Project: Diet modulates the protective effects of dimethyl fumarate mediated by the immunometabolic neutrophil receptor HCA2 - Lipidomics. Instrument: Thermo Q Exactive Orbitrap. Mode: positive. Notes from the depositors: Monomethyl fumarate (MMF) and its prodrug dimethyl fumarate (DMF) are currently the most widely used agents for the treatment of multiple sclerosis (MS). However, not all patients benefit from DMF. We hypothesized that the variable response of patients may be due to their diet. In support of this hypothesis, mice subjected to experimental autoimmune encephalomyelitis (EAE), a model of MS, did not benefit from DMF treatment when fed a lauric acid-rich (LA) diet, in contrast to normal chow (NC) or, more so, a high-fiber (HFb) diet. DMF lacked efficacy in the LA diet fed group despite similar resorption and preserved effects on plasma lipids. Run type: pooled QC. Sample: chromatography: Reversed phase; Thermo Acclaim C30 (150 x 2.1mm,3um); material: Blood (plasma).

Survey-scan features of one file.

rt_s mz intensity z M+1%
864 1181.8258 5.7e5 1 62
864 796.6699 4.8e5 1 65
864 648.6286 4.4e5 - -
864 874.2658 4.4e5 - -
864 873.2677 4.0e5 - -
866 822.6355 7.2e6 1 52
866 1083.9292 4.3e6 1 74
866 641.5869 2.6e6 1 49
866 844.6188 8.8e5 1 47
866 900.6834 6.1e5 1 65
866 894.5576 5.7e5 - -
866 1099.9017 4.1e5 1 73
869 569.4325 9.0e6 1 38
869 531.4773 8.5e6 1 41
869 782.6053 8.4e6 1 49
869 1078.9737 7.7e6 1 81
869 1121.9654 1.4e6 - -
869 535.4719 8.3e5 - -
869 492.4414 8.0e5 - -
869 832.6210 7.7e5 - -
869 479.4093 7.6e5 - -
869 685.5509 5.9e5 1 40
869 744.5908 5.3e5 1 35
869 704.5584 4.8e5 - -
873 591.4951 8.7e6 1 34
873 748.6209 7.2e6 1 47
873 821.6496 5.3e6 - -
873 576.5347 3.4e6 - -
873 756.5898 1.8e6 1 43
873 889.6390 1.1e6 1 53
873 752.6394 9.8e5 1 46
873 663.4527 9.8e5 1 49
873 1501.9449 9.5e5 - -
873 770.6490 7.6e5 1 60
873 586.5410 7.2e5 - -
873 1025.6143 3.0e5 - -
873 906.6273 2.8e5 - -
873 690.5077 2.8e5 1 45
873 778.5720 2.7e5 - -
876 986.7202 1.0e7 1 71
876 1212.0336 8.9e6 1 81
876 730.5738 4.5e6 1 45
876 1147.9811 4.1e6 - -
876 313.2729 2.2e6 - -
876 640.6223 2.1e6 1 50
876 662.5709 2.0e6 1 48
876 1186.0185 1.3e6 1 78
876 685.4982 1.0e6 1 44
876 1008.7017 9.6e5 1 55
876 752.5568 8.1e5 1 49
876 627.5337 7.3e5 - -
876 693.5423 5.1e5 - -
876 774.5399 4.7e5 - -
876 753.4851 4.4e5 - -
876 957.6268 4.1e5 - -
876 688.5869 3.4e5 - -
876 589.5549 3.1e5 - -
879 1238.0487 1.0e7 1 88
879 339.2885 5.4e6 1 23
879 667.5260 4.5e6 1 47
879 828.5866 2.8e6 1 58
879 665.5855 1.9e6 1 41
879 850.5706 1.4e6 1 53
879 617.5836 1.2e6 1 32
879 854.6601 8.8e5 1 52
879 994.7153 5.7e5 - -
879 973.7373 5.5e5 - -
879 838.5914 5.1e5 1 38
879 918.5561 4.3e5 - -
879 816.6092 4.1e5 - -
879 864.6058 3.5e5 - -
882 850.6664 1.4e7 1 57
882 439.3772 1.2e7 1 28
882 656.5810 1.0e7 1 43
882 649.4788 9.2e6 1 42
882 659.4998 1.7e6 - -
882 719.5573 1.3e6 - -
882 621.5452 1.1e6 - -
882 702.4915 3.6e5 - -
885 796.6177 3.0e6 1 47
885 872.6493 2.7e6 1 48
885 802.5730 2.6e6 - -
885 794.6418 1.5e6 - -
885 1039.6279 1.3e6 - -
885 916.6785 9.9e5 - -
888 903.6525 1.3e7 1 49
888 1456.2011 1.0e7 1 92
888 846.6321 7.1e6 1 49
888 1593.2651 4.9e6 - -
888 828.6432 3.9e6 1 48
888 798.6367 3.2e6 - -
888 1595.2693 3.1e6 1 38
888 971.6402 2.3e6 1 58
888 1615.2439 1.9e6 - -
888 1309.9900 1.9e6 2 122
888 917.6700 1.4e6 1 38
888 920.6430 1.3e6 1 53
888 1617.2508 1.2e6 - -
888 1344.4860 1.2e6 - -
888 1620.2840 1.0e6 1 105
